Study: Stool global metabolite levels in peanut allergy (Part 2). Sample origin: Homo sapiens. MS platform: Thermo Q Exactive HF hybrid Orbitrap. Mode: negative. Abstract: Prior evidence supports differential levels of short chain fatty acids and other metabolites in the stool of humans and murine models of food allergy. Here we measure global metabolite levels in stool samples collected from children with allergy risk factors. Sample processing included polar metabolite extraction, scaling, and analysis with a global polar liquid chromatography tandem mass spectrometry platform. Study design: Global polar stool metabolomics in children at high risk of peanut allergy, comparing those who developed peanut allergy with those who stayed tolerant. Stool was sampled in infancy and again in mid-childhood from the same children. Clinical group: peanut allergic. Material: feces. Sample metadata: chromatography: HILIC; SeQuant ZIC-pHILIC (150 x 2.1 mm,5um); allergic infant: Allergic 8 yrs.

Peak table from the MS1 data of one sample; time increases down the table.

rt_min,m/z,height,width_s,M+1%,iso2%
6.36,233.1026,4.5e4,41,-,-
6.36,95.9792,4.2e4,18,-,-
6.36,258.0981,4.2e4,90,-,-
6.38,205.0714,2.5e5,33,-,-
6.38,159.0294,2.2e5,15,-,-
6.38,110.9572,1.2e5,11,-,-
6.38,283.1550,1.2e5,32,-,-
6.38,315.1451,1.1e5,20,-,-
6.38,210.1261,1.0e5,11,-,-
6.38,115.0757,9.9e4,24,-,-
6.38,517.3171,8.7e4,32,-,-
6.38,209.0814,7.7e4,18,-,-
6.38,242.1031,6.7e4,27,-,-
6.38,148.0812,6.6e4,26,-,-
6.38,124.0059,6.5e4,22,-,-
6.38,142.0811,6.2e4,21,-,-
6.38,288.1564,6.1e4,49,-,-
6.38,169.0986,5.8e4,30,-,-
6.38,183.0655,4.9e4,29,-,-
6.38,331.1032,4.9e4,15,-,-
6.38,218.1610,4.9e4,23,-,-
6.38,282.1345,4.3e4,26,-,-
6.38,92.0207,4.2e4,27,-,-
6.40,258.1548,2.0e5,23,-,-
6.40,125.0348,9.7e4,7,-,-
6.40,264.1655,5.8e4,35,-,-
6.40,184.4459,4.5e4,60,-,-
6.40,195.1019,4.3e4,28,-,-
6.42,244.1301,9.1e4,24,-,-
6.42,179.0997,5.4e4,41,-,-
6.42,183.0774,5.4e4,24,-,-
6.42,165.7584,4.7e4,50,-,-
6.45,136.0810,1.1e5,17,-,-
6.45,206.1230,1.1e5,40,-,-
6.45,107.0598,8.7e4,17,-,-
6.45,282.1108,6.5e4,20,-,-
6.45,183.0767,6.2e4,21,-,-
6.45,149.0890,5.4e4,20,-,-
6.45,87.0078,5.3e4,46,-,-
6.45,227.6302,5.3e4,53,-,-
